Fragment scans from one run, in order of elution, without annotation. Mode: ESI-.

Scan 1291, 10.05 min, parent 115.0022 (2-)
56.3911	5
56.7712	5
59.0124	13
61.5151	6
61.6475	6
62.2366	7
62.7530	5
63.6927	5
64.5388	7
67.3338	5
69.9191	8
78.3870	7
87.0073	100
88.4923	6

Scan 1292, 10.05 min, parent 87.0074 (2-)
51.8114	13
58.5743	17
59.3209	14
62.1841	17
62.2362	17
69.9175	21
77.3642	13
78.3529	18
78.7850	14
84.5500	15
84.7083	21
87.0074	100
100.6813	23

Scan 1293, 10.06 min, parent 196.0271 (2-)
62.3176	3
62.7259	3
78.3869	4
79.9560	100
80.9637	4
84.7089	3
106.9794	5
108.9952	17
115.5823	3
124.0061	93
134.0423	3
152.0373	26
196.0274	85
214.9460	8

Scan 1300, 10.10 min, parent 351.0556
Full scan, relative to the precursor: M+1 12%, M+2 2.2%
54.0528	70
134.0432	100
200.8991	72
205.0960	96
303.0335	100

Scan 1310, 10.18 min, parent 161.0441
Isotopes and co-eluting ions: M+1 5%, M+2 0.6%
57.0333	100
59.0124	26
69.9197	8
99.0438	89
101.0232	44
134.0451	8
154.1552	6
161.0440	28

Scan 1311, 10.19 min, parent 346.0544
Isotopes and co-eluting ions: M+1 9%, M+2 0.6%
62.9998	7
69.0360	4
69.9182	5
78.9577	100
96.9683	22
107.0344	4
134.0464	9
346.0542	83

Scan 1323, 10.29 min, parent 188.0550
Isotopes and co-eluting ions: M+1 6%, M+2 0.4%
58.0286	11
59.0126	46
59.9453	3
69.9166	4
84.0440	3
98.0230	3
100.0753	18
102.0547	74
126.0546	7
128.0339	100
144.0652	50
146.0443	14
170.0445	35
188.0552	54

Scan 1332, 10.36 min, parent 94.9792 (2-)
60.7274	2
62.9997	2
69.9158	2
76.9687	87
78.3859	3
84.7113	2
85.7479	2
88.4889	2
94.9793	100

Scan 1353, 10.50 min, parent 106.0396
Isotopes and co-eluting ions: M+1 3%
64.0182	21
65.0133	32
69.8927	15
69.9186	18
106.0397	100

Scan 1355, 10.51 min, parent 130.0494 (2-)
56.8889	7
58.0285	100
60.3392	8
60.7281	8
61.5140	8
62.5901	12
78.3835	9
84.5468	9
84.7153	10
88.0391	88
88.4894	14
100.6829	9
121.9897	8
130.0495	13

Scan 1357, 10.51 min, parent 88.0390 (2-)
56.8886	14
59.6543	14
61.9151	19
62.2380	25
63.4132	15
63.8339	19
64.1116	16
75.2581	15
78.3538	17
82.5064	17
84.7115	17
88.0388	100
92.6911	15
106.4282	17

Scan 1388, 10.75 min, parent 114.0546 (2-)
50.1287	6
60.7272	7
62.1170	7
62.2346	7
62.7724	7
63.6918	6
71.0125	15
78.3556	8
78.3877	7
84.7092	10
87.1853	6
88.4930	7
114.0547	100
115.5809	8

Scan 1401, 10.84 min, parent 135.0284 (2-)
59.0127	9
61.3806	8
61.9145	10
62.1839	9
62.2355	12
63.4144	9
72.9918	14
75.0074	100
78.3517	10
78.3819	10
84.7069	8
88.4872	9
89.0230	10
135.0284	25

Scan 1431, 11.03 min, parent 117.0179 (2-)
60.3380	6
60.9877	7
61.9816	6
62.7244	8
73.0282	100
78.3856	10
81.1453	7
84.7108	12
88.4883	11
89.8135	6
98.8692	7
99.0072	12
100.6773	7
117.0179	15

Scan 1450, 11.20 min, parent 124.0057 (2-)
79.9560	100
124.0060	64

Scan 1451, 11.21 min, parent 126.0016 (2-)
62.2372	3
63.1373	3
64.8246	3
69.8240	2
69.9181	3
78.3869	3
81.9518	100
81.9599	13
100.6812	3
103.1945	2
126.0016	68
134.0472	3

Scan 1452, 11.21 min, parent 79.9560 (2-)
56.8181	2
59.9563	2
60.4681	2
62.1187	2
62.2369	3
64.5384	3
69.9181	4
74.6015	2
78.3554	3
78.3852	5
79.9561	100
84.7129	4
87.2968	2
88.4889	2

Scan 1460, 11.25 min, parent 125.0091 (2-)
78.3849	2
79.9560	100
80.9554	31
125.0101	63

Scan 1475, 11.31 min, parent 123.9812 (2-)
79.9560	100

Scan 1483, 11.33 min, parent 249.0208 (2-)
79.9561	32
124.0060	100
210.3058	8

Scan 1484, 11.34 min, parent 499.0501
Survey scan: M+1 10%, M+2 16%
69.9162	4
76.0329	3
79.9560	28
105.0362	3
124.0060	100
134.0419	3
167.8423	2
249.0212	66
364.8624	3
374.0347	7
431.7838	4

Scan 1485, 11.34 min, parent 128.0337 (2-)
60.7268	7
61.5161	9
66.5806	6
67.1823	6
69.9178	8
69.9426	6
71.6274	6
78.3837	10
79.1727	6
83.9561	10
84.7111	9
100.6803	7
128.0340	100
134.0429	7

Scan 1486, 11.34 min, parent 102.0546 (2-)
53.8343	11
58.0302	11
62.1184	12
66.8619	13
67.6380	12
69.9170	14
78.3856	17
78.9828	14
84.7125	17
86.1883	12
88.4270	11
88.4917	13
102.0547	100
115.5777	11

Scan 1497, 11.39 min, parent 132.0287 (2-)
62.2381	5
63.6929	4
69.9178	4
71.0128	18
78.3837	4
78.3882	4
84.7137	5
88.0392	100
88.4913	5
100.6812	5
114.0191	5
115.0024	21
132.0289	32
134.0458	5

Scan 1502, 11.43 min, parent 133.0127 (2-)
61.2500	5
62.2369	5
62.7295	6
62.8631	7
63.1373	6
71.0126	79
72.9919	18
78.3841	9
84.7103	7
89.0234	9
89.0425	6
115.0024	100
115.5749	7
133.0130	22

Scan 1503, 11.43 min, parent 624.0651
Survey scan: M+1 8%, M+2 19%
69.9179	5
79.9558	19
85.8955	3
124.0061	100
249.0217	45
374.0374	25
430.9862	4
473.6510	4
487.5284	4
499.0523	24

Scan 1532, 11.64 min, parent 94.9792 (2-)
61.2520	4
61.6477	2
62.2362	3
63.5531	2
66.4310	2
69.9190	3
76.9007	2
76.9687	87
78.3528	2
78.3574	2
78.3876	3
84.2416	2
88.4881	2
94.9793	100

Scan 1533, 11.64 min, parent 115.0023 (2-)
62.2357	23
62.2388	29
62.4544	26
64.3973	24
69.8949	24
69.9172	22
71.0126	100
78.3856	43
84.7127	33
88.4279	22
88.4907	31
98.4342	20
100.6836	24
134.0480	24

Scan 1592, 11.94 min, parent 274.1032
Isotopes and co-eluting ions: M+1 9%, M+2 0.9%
69.9181	5
84.0442	6
127.0499	17
128.0340	93
145.0604	100
194.0915	9
212.1017	6
212.8286	27
238.0832	23
256.0927	37
274.1032	30

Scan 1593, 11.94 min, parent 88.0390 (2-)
61.6473	7
61.9147	7
62.1173	8
63.8327	7
64.1153	8
72.8357	6
78.1729	6
78.3826	7
78.3872	7
83.3306	7
84.7133	8
88.0391	100
100.6812	7
105.2205	5

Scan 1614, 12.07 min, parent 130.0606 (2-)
52.2631	10
57.2423	11
60.4682	11
61.5158	12
62.1177	11
63.5523	18
65.5476	14
69.9184	14
75.2582	12
78.3864	13
84.7109	17
88.0390	100
100.6795	13
134.0415	12

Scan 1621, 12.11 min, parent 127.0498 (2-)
57.6028	10
61.7809	10
62.1838	13
62.2364	12
62.2395	11
62.3187	10
67.0292	12
78.3859	18
82.0285	16
84.7143	13
88.4894	14
109.0397	24
127.0499	100
134.0463	12

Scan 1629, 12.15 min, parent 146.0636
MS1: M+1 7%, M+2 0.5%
55.9563	44
59.9663	44
69.9157	63
90.8678	45
102.0548	100
128.0536	89
134.0429	52
146.0645	72

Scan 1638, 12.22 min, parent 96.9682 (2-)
78.9577	100
96.9683	9

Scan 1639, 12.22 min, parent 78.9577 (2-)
61.5153	1
62.2366	1
62.8617	1
62.9629	1
62.9997	1
63.4134	1
64.1117	1
64.9692	1
67.6403	1
68.1002	1
78.9577	100
84.7109	1
88.4886	1
96.9762	1

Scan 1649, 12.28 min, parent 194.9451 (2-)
54.6009	2
64.5396	2
69.9178	2
78.3877	2
78.9578	60
84.7127	3
88.4904	2
96.9683	100
114.9349	9
158.9241	4
176.9345	7

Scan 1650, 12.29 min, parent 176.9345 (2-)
78.9578	100
158.9242	19
176.9348	22

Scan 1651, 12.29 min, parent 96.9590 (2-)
78.9577	100
96.9588	11

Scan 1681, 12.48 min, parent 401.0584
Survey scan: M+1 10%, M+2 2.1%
57.9637	7
61.9161	8
79.9559	10
96.9587	100
134.0463	7
211.0403	51
211.0649	17
285.0696	7
303.0372	10

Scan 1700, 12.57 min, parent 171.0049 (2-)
78.3848	2
78.9577	100
88.4891	2
96.9682	6
171.0052	17

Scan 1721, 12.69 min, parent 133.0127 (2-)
61.1203	12
61.2494	12
61.3821	18
62.2376	13
62.5904	13
62.7307	12
64.1123	13
71.0125	79
72.9918	26
78.3849	20
84.5491	12
84.7152	17
115.0023	100
133.0130	30

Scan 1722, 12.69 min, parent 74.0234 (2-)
61.5161	3
62.7516	2
62.8620	2
63.5530	3
65.5490	2
69.9167	4
74.0234	100
78.3536	2
78.3826	4
81.1448	3
82.9832	2
84.7135	4
87.9766	2
88.4907	2

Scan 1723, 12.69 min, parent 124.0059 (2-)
60.4678	14
62.2381	10
63.1382	10
64.8250	9
64.9683	9
65.8406	8
69.9169	11
78.3820	14
79.9561	100
82.4600	8
84.7145	8
88.4888	9
115.5763	8
124.0059	79

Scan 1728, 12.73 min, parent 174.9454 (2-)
78.3526	2
78.9577	100
94.9792	3
156.9240	6
174.9465	7

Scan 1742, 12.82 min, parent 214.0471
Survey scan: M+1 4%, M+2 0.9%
78.9577	100
140.0105	68
152.9948	18
214.0475	89

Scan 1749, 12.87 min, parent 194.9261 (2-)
78.3833	3
78.3878	2
79.9559	2
84.7127	2
96.9587	100
114.9346	5

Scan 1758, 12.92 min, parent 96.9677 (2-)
78.9577	77
79.9560	100

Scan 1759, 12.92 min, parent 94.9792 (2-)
60.1978	2
60.4678	2
62.2382	2
64.8229	2
65.2319	2
68.0976	2
69.0365	2
69.9152	2
76.9687	75
78.2614	2
78.3834	3
89.6355	2
92.6882	2
94.9792	100

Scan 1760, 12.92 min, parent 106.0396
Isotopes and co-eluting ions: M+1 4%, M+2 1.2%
52.9293	8
64.0180	16
65.0133	16
66.0240	7
106.0397	100

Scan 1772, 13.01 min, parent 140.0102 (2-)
69.9176	3
78.3871	3
78.9577	100
84.7125	3
88.8889	2
100.6816	3

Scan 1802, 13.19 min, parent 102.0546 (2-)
54.2252	10
60.0836	10
62.1169	11
62.2373	16
63.6420	10
66.8830	10
68.4887	10
69.9206	13
78.3831	15
84.7104	17
88.4867	12
91.9967	10
102.0547	100
115.5796	11

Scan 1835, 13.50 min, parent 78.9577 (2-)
54.7306	1
57.4835	1
58.6364	1
61.5142	1
62.5907	2
63.8325	2
69.9175	2
73.1509	1
75.1185	1
78.9578	100
84.7104	2
91.9900	1
92.2013	1
96.9755	1

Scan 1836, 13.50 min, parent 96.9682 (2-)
78.3853	2
78.9577	100
79.9560	3
96.9687	8

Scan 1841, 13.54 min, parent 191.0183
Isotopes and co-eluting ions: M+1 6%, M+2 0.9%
57.0333	6
85.0282	24
87.0074	37
111.0074	100
129.0178	9
173.0084	3
191.0187	20

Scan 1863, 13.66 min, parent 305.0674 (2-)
62.1171	19
62.2371	26
63.1376	19
78.3864	19
88.4906	20
100.6809	19
128.0340	66
143.0449	100
179.0451	21
210.0881	22
216.4746	32
216.4972	28
254.0780	38
272.0883	79

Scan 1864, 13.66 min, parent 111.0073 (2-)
60.8583	23
61.6476	38
62.1165	23
62.7275	18
63.1370	21
67.0175	24
69.9165	30
74.6824	18
78.3830	20
78.3874	19
84.7111	33
88.4914	20
100.6818	19
111.0076	100

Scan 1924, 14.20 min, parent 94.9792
61.1184	2
62.2365	2
63.8327	2
76.9687	85
78.3840	2
84.7118	2
94.9793	100

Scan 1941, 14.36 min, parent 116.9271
69.9162	3
87.0750	5
99.9245	65
116.9270	100

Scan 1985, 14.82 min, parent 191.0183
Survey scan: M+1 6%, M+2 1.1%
57.0333	5
85.0282	22
87.0075	39
111.0074	100
129.0181	9
173.0081	4
191.0187	23

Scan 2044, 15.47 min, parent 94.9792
59.9660	2
76.9687	90
94.9793	100

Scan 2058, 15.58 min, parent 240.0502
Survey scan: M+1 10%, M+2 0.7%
110.0234	100
111.0074	3
128.0340	13
240.0508	4

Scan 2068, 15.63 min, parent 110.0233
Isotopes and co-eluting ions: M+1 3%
59.0713	15
60.0836	14
60.9891	12
64.9680	13
69.9181	19
70.0129	13
110.0232	100

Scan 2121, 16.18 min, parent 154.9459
64.9680	2
69.0064	1
69.9160	1
76.9685	3
120.1330	1
131.0223	1
139.9755	1
154.9461	100

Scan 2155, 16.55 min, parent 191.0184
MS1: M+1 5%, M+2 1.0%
57.0332	5
65.9877	2
85.0282	24
87.0074	43
111.0074	100
129.0176	9
130.9968	3
173.0078	5
191.0186	20

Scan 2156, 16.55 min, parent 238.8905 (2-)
62.2372	1
69.9185	1
78.9577	31
84.7107	1
88.4293	1
88.4911	1
134.0447	1
158.9241	43
213.6322	3
220.8804	3
238.8908	100

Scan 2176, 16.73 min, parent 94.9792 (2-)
62.1154	2
62.7268	2
76.9687	88
78.3833	2
84.7141	2
88.4866	2
94.9793	100

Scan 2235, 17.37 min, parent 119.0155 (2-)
60.9738	20
62.2378	15
63.8312	11
64.2540	10
74.0601	10
74.5453	10
76.9688	78
78.3834	12
78.3878	16
81.1434	14
84.7103	15
94.9792	100
115.5742	10
119.0155	92

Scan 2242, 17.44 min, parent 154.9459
55.0614	1
60.0825	1
60.9888	2
63.0007	2
69.8918	2
69.9159	2
72.0680	1
76.9684	3
121.9858	2
134.0477	2
154.9461	100

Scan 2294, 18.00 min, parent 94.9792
76.9687	84
94.9793	100

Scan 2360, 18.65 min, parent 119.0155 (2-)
60.2107	11
60.9737	13
61.2499	11
62.2348	12
63.8334	11
64.1129	12
76.9687	94
78.3850	17
80.3476	12
84.7094	17
94.9794	98
100.6818	12
119.0159	100
134.0438	11

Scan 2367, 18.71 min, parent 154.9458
50.9689	1
56.0866	1
64.0430	1
69.0344	1
69.9178	1
76.9686	2
81.0722	1
109.8555	1
154.9460	100

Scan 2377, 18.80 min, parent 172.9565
76.9687	7
94.9793	3
154.9461	100
172.9567	27

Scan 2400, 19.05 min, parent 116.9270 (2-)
62.2350	4
63.7165	4
63.8331	4
65.8398	4
77.8338	3
78.3845	5
83.8204	4
84.7103	5
88.4869	4
88.4924	4
99.9243	62
100.6826	4
116.9270	100
134.0471	4

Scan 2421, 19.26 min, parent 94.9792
76.9687	85
94.9793	100

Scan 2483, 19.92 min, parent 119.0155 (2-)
51.6238	8
54.0515	12
61.2506	16
62.1145	8
65.4016	9
69.9170	12
76.9688	78
78.3562	9
78.3837	13
84.7139	15
88.4868	8
94.9793	76
101.0049	12
119.0156	100

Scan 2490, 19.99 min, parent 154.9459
61.9809	1
69.9179	2
76.9689	1
154.9461	100

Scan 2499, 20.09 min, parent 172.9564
76.9688	6
94.9792	4
154.9461	100
172.9567	30

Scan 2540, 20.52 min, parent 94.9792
76.9687	85
94.9793	100

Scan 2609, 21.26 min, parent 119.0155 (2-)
61.6481	12
62.2363	10
63.4144	10
63.5538	9
64.5384	9
69.9185	10
76.9688	66
81.3450	9
84.7147	10
88.4893	12
94.9792	81
100.7880	10
119.0158	100
129.2165	9

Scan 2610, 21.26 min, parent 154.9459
61.9149	2
67.0310	1
79.9523	1
101.8688	1
132.0615	2
134.0452	1
154.9460	100

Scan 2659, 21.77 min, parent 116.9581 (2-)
58.2682	38
59.7009	35
60.9872	42
60.9917	100
61.2492	44
62.3175	40
66.8798	57
67.9453	36
69.9148	58
78.3859	36
84.7139	62
88.4846	44
88.4899	48
113.8905	41

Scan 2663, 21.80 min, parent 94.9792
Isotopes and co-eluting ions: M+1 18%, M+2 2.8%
76.9687	83
94.9793	100

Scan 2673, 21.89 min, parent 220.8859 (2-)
56.9945	42
59.9840	42
60.9918	3
62.2385	1
62.3183	1
63.2752	2
69.9191	1
72.9684	13
78.3862	2
83.8193	2
84.7143	2
214.1296	5
220.8860	100
238.8968	9

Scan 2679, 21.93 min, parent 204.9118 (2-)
56.9945	48
59.9840	42
60.7267	2
61.6462	2
62.2383	2
72.9684	4
78.3834	2
84.7157	2
88.4900	2
115.5758	1
134.0427	2
204.9121	100
214.8938	4
222.9230	14

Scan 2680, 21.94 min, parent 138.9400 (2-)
56.9945	100
59.1356	34
59.9840	83
62.2381	62
69.9187	39
78.3524	35
78.3847	64
82.7735	32
84.6686	34
84.7136	58
88.4880	38
100.6365	34
115.5762	34
157.3161	48

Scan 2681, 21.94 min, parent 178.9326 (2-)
56.9945	97
59.9840	7
62.5891	10
69.9172	8
78.3851	11
84.6691	6
84.7137	10
88.4902	9
115.5809	10
122.9664	19
134.0468	6
140.9769	54
166.9566	21
184.9668	100

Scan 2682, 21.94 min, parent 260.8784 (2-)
56.9945	18
59.9840	22
62.7292	3
64.5395	3
69.9173	3
77.2718	2
78.3864	4
84.7155	3
157.3163	2
204.9121	100
216.4762	5
220.8863	9
222.9227	16
266.9133	23

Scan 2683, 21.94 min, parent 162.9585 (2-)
56.9945	100
59.9839	8
62.1827	5
63.6927	5
65.8397	4
78.3865	6
84.7151	5
88.4872	4
122.9661	9
134.0440	5
140.9767	34
162.9583	10
166.9560	12
184.9668	59

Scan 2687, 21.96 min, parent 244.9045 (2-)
56.9945	44
59.4471	4
59.9840	42
60.4676	4
78.3841	5
162.9592	5
188.9382	69
204.9122	40
206.9487	100
213.4635	9
222.9229	8
244.9056	6
250.9386	38
266.9131	7

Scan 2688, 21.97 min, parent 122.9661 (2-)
56.9945	88
59.9842	40
60.8594	47
62.2369	68
63.1367	60
63.2735	40
63.5537	45
69.9187	61
69.9438	39
71.4624	39
78.3851	100
84.7135	51
112.5916	41
134.0481	47

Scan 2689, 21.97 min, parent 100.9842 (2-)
56.9945	50
58.6274	53
62.2393	60
62.7504	61
63.8331	69
64.8237	56
65.8397	59
78.3532	59
78.3852	89
81.1442	73
84.7141	100
88.4883	59
98.8562	51
98.8640	53

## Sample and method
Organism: Mus musculus
Mass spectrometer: Thermo Q Exactive Orbitrap
Time: postnatal day 17
Dose: 0.6 ug/g body weight
Treatment: L-serine
Health: oxygen-induced retinopathy
Material: retina
Strain: C57BL/6J
Data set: Exogenous L-serine supply protects against retinopathy of prematurity in a murine model
